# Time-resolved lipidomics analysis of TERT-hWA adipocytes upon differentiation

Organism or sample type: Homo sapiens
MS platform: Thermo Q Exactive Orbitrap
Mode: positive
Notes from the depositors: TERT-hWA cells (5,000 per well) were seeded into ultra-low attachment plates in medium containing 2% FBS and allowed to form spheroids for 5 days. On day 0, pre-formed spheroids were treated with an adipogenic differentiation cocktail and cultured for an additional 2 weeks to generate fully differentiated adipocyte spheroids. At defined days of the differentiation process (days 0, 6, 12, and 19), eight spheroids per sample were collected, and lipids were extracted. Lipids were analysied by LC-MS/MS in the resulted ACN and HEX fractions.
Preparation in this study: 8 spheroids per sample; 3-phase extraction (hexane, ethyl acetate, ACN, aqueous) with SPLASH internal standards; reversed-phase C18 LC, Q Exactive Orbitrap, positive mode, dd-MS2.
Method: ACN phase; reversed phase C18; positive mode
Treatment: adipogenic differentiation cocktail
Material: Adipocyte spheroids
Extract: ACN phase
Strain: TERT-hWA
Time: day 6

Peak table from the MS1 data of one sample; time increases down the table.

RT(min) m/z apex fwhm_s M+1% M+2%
33.59 388.2346 9.6e3 55 - -
33.59 568.7141 8.6e3 33 - -
33.63 338.9244 1.8e4 95 - -
33.63 556.7080 1.1e4 74 - -
33.63 341.8620 9.0e3 47 - -
33.63 386.2546 8.4e3 35 - -
33.63 348.8368 7.7e3 25 - -
33.67 292.9427 1.3e4 84 - -
33.67 646.7298 1.2e4 71 - -
33.72 518.7517 1.9e4 84 - -
33.72 525.8646 1.7e4 87 - -
33.72 660.6843 1.2e4 57 - -
33.72 315.9086 1.1e4 71 - -
33.72 702.7437 9.2e3 38 - -
33.77 622.7384 1.6e4 79 - -
33.77 704.6486 1.3e4 82 - -
33.77 594.7162 9.8e3 52 - -
33.77 316.9293 9.6e3 36 - -
33.77 385.8127 8.1e3 27 - -
33.81 496.7690 1.4e4 87 - -
33.81 374.2182 9.5e3 36 - -
33.81 720.6755 8.8e3 38 - -
33.86 379.9375 1.7e4 95 - -
33.86 636.7031 1.2e4 49 - -
33.86 455.8023 1.1e4 55 - -
33.86 283.8672 9.9e3 55 - -
33.86 302.1603 8.9e3 33 - -
33.86 345.8611 8.7e3 27 - -
33.95 498.7829 1.6e4 65 - -
33.95 439.8299 1.5e4 76 - -
33.95 624.7329 1.0e4 49 - -
33.95 347.9655 1.0e4 65 - -
33.99 360.9061 1.2e4 71 - -
33.99 313.8705 1.1e4 14 - -
33.99 329.3252 1.0e4 66 - -
33.99 370.8188 1.0e4 60 - -
33.99 260.0019 9.9e3 60 - -
34.04 416.9075 1.3e4 82 - -
34.04 726.6316 1.2e4 68 - -
34.04 409.8493 1.2e4 47 - -
34.04 329.8887 1.0e4 55 - -
34.04 464.2867 9.6e3 79 - -
34.04 356.8493 9.0e3 46 - -
34.04 376.2703 8.1e3 41 - -
34.09 282.9055 1.3e4 84 - -
34.09 514.7551 1.2e4 74 - -
34.09 634.7574 1.2e4 63 - -
34.09 433.8201 1.1e4 84 - -
34.09 446.7658 1.0e4 71 - -
34.09 282.1918 9.9e3 77 - -
34.09 328.1513 8.8e3 36 - -
34.09 304.3003 8.6e3 30 - -
34.09 302.2694 8.2e3 22 - -
34.13 566.7708 1.6e4 87 - -
34.13 526.7282 9.9e3 16 - -
34.13 414.7754 9.8e3 16 - -
34.13 379.9175 8.9e3 19 - -
34.13 354.9369 8.9e3 38 - -
34.13 355.2888 7.8e3 16 - -
34.18 696.7876 1.2e4 84 - -
34.18 428.7782 1.1e4 68 - -
34.18 342.9633 1.1e4 84 - -
34.18 324.2021 9.3e3 52 - -
34.18 612.8205 8.0e3 27 - -
34.22 257.2116 9.7e3 27 - -
34.22 307.2473 9.6e3 57 - -
34.27 311.1854 9.4e3 30 - -
34.31 656.7473 8.4e3 35 - -
34.36 550.7868 1.1e4 87 - -
34.36 283.1536 9.2e3 38 - -
34.40 304.3002 1.2e4 27 - -
34.40 429.7935 9.7e3 11 - -
34.40 296.8745 9.7e3 60 - -
34.40 504.7455 8.9e3 27 - -
34.45 302.8916 1.1e4 32 - -
34.49 302.9213 9.8e3 16 - -
34.49 491.3101 8.5e3 19 - -
34.54 310.2379 8.9e3 22 - -
34.54 760.7635 8.3e3 19 - -
34.58 570.7704 8.8e3 46 - -
34.63 386.2543 1.0e4 13 - -
34.63 698.7333 8.8e3 38 - -
34.63 313.2351 8.6e3 27 - -
34.67 578.6898 9.7e3 19 - -
34.67 399.2511 9.6e3 32 - -
34.67 402.2495 9.5e3 98 - -
34.67 259.1528 9.4e3 22 - -
